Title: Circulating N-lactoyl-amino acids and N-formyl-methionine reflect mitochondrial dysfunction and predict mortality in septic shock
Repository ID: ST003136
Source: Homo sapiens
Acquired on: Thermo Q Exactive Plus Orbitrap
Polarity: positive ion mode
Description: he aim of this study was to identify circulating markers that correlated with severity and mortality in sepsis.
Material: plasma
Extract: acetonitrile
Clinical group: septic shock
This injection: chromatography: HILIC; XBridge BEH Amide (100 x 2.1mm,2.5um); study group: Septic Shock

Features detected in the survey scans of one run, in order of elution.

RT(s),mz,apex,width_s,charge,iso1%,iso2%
555,302.020,1.6e5,62,-,-,-
558,315.065,1.1e5,50,-,-,-
558,363.036,9.0e4,55,-,-,-
558,332.057,5.1e4,73,-,-,-
559,128.954,5.5e5,10,-,-,-
559,214.032,1.6e5,107,-,-,-
559,89.035,1.4e5,414,-,-,-
561,75.055,5.5e5,227,-,-,-
563,405.947,1.3e5,64,-,-,-
563,445.969,5.4e4,75,-,-,-
563,390.976,5.2e4,66,-,-,-
572,128.954,5.0e5,6,-,-,-
577,103.123,4.9e4,57,-,-,-
579,128.954,6.0e5,8,-,-,-
581,88.076,5.2e5,191,-,-,-
586,128.954,6.4e5,12,-,-,-
594,156.077,1.1e6,31,-,-,-
595,128.954,6.6e5,5,-,-,-
599,180.904,1.1e5,243,-,-,-
603,164.930,3.4e5,247,-,-,-
603,144.928,2.3e5,221,-,-,-
622,128.954,7.2e5,29,-,-,-
622,339.038,9.5e4,183,-,-,-
622,186.912,6.0e4,205,-,-,-
640,361.020,5.1e4,136,-,-,-
655,104.992,1.0e5,276,-,-,-
655,257.074,5.7e4,234,-,-,-
656,242.907,7.3e4,180,-,-,-
656,168.946,5.1e4,158,-,-,-
657,142.948,7.4e5,196,-,-,-
671,128.954,6.4e5,12,-,-,-
672,236.899,6.5e4,182,-,-,-
686,262.907,1.2e5,192,-,-,-
691,298.903,6.5e4,254,-,-,-
691,340.884,5.8e4,195,-,-,-
698,142.948,7.0e5,35,-,-,-
699,122.081,1.1e6,35,-,-,-
699,116.071,6.3e5,114,-,-,-
699,220.925,3.1e5,225,-,-,-
699,114.066,2.5e5,18,1,6,-
699,300.892,9.9e4,192,-,-,-
723,114.066,2.3e5,14,-,-,-
731,114.066,2.3e5,10,-,-,-
733,142.948,5.9e5,67,-,-,-
733,156.077,4.4e5,66,-,-,-
735,188.176,7.9e4,55,-,-,-
759,114.066,2.1e5,9,-,-,-
767,114.066,2.1e5,9,-,-,-
774,114.066,2.0e5,5,-,-,-
774,346.020,1.0e5,135,-,-,-
774,157.975,5.3e4,112,-,-,-
783,114.066,2.1e5,9,-,-,-
783,119.086,2.0e5,146,-,-,-
783,203.053,8.2e4,122,-,-,-
783,168.096,7.7e4,506,-,-,-
788,114.066,2.0e5,8,-,-,-
799,74.060,1.9e5,366,-,-,-
800,106.068,6.5e4,176,-,-,-
802,84.044,3.8e5,144,-,-,-
802,135.081,2.2e5,154,-,-,-
802,114.066,2.1e5,25,-,-,-
802,210.061,5.5e4,91,-,-,-
812,215.016,3.2e5,160,-,-,-
812,230.990,4.8e4,57,-,-,-
813,198.944,2.4e5,125,-,-,-
813,176.962,2.4e5,124,-,-,-
819,144.066,8.0e4,351,-,-,-
820,118.050,7.5e4,135,-,-,-
820,85.028,4.7e4,116,-,-,-
821,114.066,1.9e5,5,-,-,-
821,126.055,1.2e5,151,-,-,-
821,276.921,7.3e4,205,-,-,-
821,124.039,7.0e4,236,-,-,-
821,288.196,5.1e4,131,-,-,-
825,96.995,6.2e4,71,-,-,-
827,156.077,2.8e5,73,-,-,-
827,180.087,1.0e5,182,-,-,-
832,224.965,1.1e5,74,-,-,-
832,190.107,5.2e4,200,-,-,-
835,88.039,4.7e4,120,-,-,-
840,208.991,1.1e6,79,1,1,-
840,161.024,4.3e5,68,-,-,-
840,254.975,3.5e5,70,-,-,-
840,214.090,2.8e5,118,1,12,6
840,88.058,1.2e5,109,-,-,-
840,240.000,1.2e5,67,-,-,-
840,274.932,1.1e5,71,-,-,-
840,168.998,9.5e4,62,-,-,-
840,240.998,8.0e4,62,-,-,-
840,290.906,7.4e4,60,-,-,-
840,108.044,5.6e4,154,-,-,-
840,316.979,5.6e4,69,-,-,-
840,132.075,5.3e4,137,-,-,-
841,84.045,4.0e5,47,-,-,-
841,209.990,1.1e5,72,1,14,-
844,318.939,1.9e5,42,1,17,10
844,210.988,7.2e4,71,-,-,-
846,317.172,6.4e4,11,-,-,-
846,501.199,5.5e4,131,-,-,-
848,118.086,1.3e6,47,-,-,-
848,313.983,1.4e5,41,-,-,-
848,199.009,1.4e5,67,-,-,-
848,295.191,1.2e5,5,-,-,-
848,174.973,9.7e4,76,-,-,-
848,247.040,5.8e4,80,-,-,-
848,340.248,5.0e4,7,-,-,-
849,231.066,3.5e5,41,1,6,-
849,191.074,2.8e5,38,1,7,-
849,259.061,1.0e5,63,-,-,-
849,167.037,8.1e4,37,-,-,-
850,189.058,2.7e5,38,-,-,-
850,165.022,1.2e5,26,-,-,-
852,229.050,4.0e5,30,1,8,-
852,194.118,3.9e5,14,1,12,-
852,409.200,9.8e4,13,1,23,-
852,134.118,7.7e4,27,-,-,-
852,245.024,6.0e4,41,-,-,-
853,382.200,1.2e5,21,-,-,-
853,338.163,1.0e5,12,-,-,-
853,185.081,9.2e4,10,-,-,-
853,299.258,7.6e4,5,-,-,-
853,202.108,5.6e4,20,-,-,-
853,311.163,5.1e4,22,-,-,-
854,172.133,1.4e5,9,-,-,-
854,217.107,8.2e4,22,-,-,-
854,223.064,7.4e4,9,-,-,-
854,109.101,6.6e4,12,-,-,-
854,197.989,5.5e4,51,-,-,-
854,192.088,5.4e4,22,-,-,-
854,241.070,5.4e4,10,-,-,-
855,339.264,2.5e5,6,1,23,-
855,126.066,8.6e4,34,-,-,-
855,108.056,6.8e4,16,-,-,-
855,186.149,4.9e4,8,-,-,-
857,120.056,2.9e5,14,-,-,-
857,122.071,2.3e5,13,-,-,-
857,316.188,1.7e5,5,1,20,-
857,327.008,1.5e5,5,-,-,-
857,329.005,1.5e5,5,-,-,-
857,214.180,1.4e5,6,-,-,-
857,200.165,9.8e4,6,-,-,-
857,128.107,9.6e4,78,-,-,-
857,173.082,7.8e4,9,-,-,-
857,149.082,7.5e4,16,-,-,-
857,220.133,7.5e4,6,-,-,-
857,137.071,7.2e4,20,-,-,-
857,135.067,6.9e4,16,-,-,-
857,294.206,6.8e4,6,-,-,-
857,288.004,6.6e4,52,-,-,-
857,143.118,6.4e4,14,-,-,-
857,163.075,6.0e4,6,-,-,-
857,95.086,5.2e4,18,-,-,-
857,98.984,5.0e4,8,-,-,-
857,332.162,4.8e4,5,-,-,-
857,227.175,4.7e4,12,-,-,-
858,228.196,3.0e5,8,1,16,-
858,134.071,1.3e5,16,-,-,-
858,415.211,1.2e5,9,1,22,-
858,432.238,1.0e5,8,1,26,-
858,174.078,9.6e4,12,-,-,-
858,399.251,8.3e4,5,-,-,-
858,473.265,5.6e4,6,-,-,-
858,199.169,5.5e4,9,-,-,-
858,158.154,5.2e4,8,-,-,-
858,136.087,4.9e4,16,-,-,-
859,149.023,4.2e5,12,1,8,-
859,279.159,2.0e5,9,1,15,-
859,205.086,1.2e5,12,-,-,-
859,288.253,9.8e4,10,-,-,-
861,91.054,2.0e5,12,1,9,-
861,314.147,9.7e4,10,-,-,-
861,258.243,6.5e4,9,-,-,-
862,290.269,7.8e5,8,1,18,-
862,282.279,1.1e5,6,-,-,-
862,262.238,9.6e4,10,-,-,-
862,318.300,8.0e4,8,-,-,-
862,353.266,5.5e4,8,-,-,-
863,118.086,1.1e6,9,-,-,-
863,263.056,1.8e5,85,-,-,-
863,256.264,1.5e5,6,-,-,-
863,297.022,7.8e4,63,-,-,-
866,125.107,1.4e5,9,-,-,-
867,258.279,9.8e4,9,-,-,-
868,122.097,6.9e5,6,1,8,-
868,142.123,1.2e5,18,-,-,-
868,172.170,6.8e4,6,-,-,-
868,156.138,5.2e4,17,-,-,-
870,457.161,5.9e4,68,-,-,-
870,278.903,5.8e4,135,-,-,-
871,274.274,1.7e5,6,1,19,-
872,246.243,2.7e5,6,-,-,-
875,359.124,3.3e5,69,-,-,-
875,430.162,1.6e5,87,1,19,-
875,339.038,1.2e5,43,-,-,-
875,261.077,1.1e5,64,-,-,-
875,218.212,6.2e4,6,-,-,-
875,337.049,6.2e4,35,-,-,-
875,242.973,4.8e4,55,-,-,-
876,289.072,1.6e5,62,-,-,-
876,139.123,1.5e5,8,-,-,-
876,315.068,1.1e5,35,1,21,18
876,330.098,9.6e4,78,1,14,-
876,277.072,4.9e4,56,-,-,-
878,281.048,3.5e5,44,-,-,-
878,263.038,1.4e5,39,-,-,-
878,396.916,1.1e5,44,-,-,-
878,216.099,5.2e4,12,-,-,-
880,346.310,8.7e4,8,1,21,-
881,304.300,1.4e5,8,1,23,-
881,348.326,1.1e5,6,-,-,-
881,219.175,5.1e4,5,-,-,-
883,224.095,1.6e5,52,-,-,-
883,223.045,8.7e4,58,-,-,-
884,230.248,4.3e5,6,1,15,-
884,97.076,9.2e4,30,-,-,-
884,270.279,5.1e4,6,-,-,-
884,242.284,4.9e4,5,-,-,-
884,360.128,4.7e4,53,-,-,-
885,199.001,8.7e4,195,-,-,-
887,391.961,1.0e5,52,-,-,-
888,202.217,1.2e5,8,-,-,-
896,191.154,1.5e5,16,1,11,-
896,165.139,7.7e4,12,-,-,-
898,400.888,7.0e4,57,-,-,-
900,120.081,2.2e5,12,1,9,-
900,177.139,2.2e5,10,1,13,-
901,137.107,2.8e5,13,1,10,-
910,122.081,9.7e5,20,-,-,-
926,100.112,4.2e5,46,-,-,-
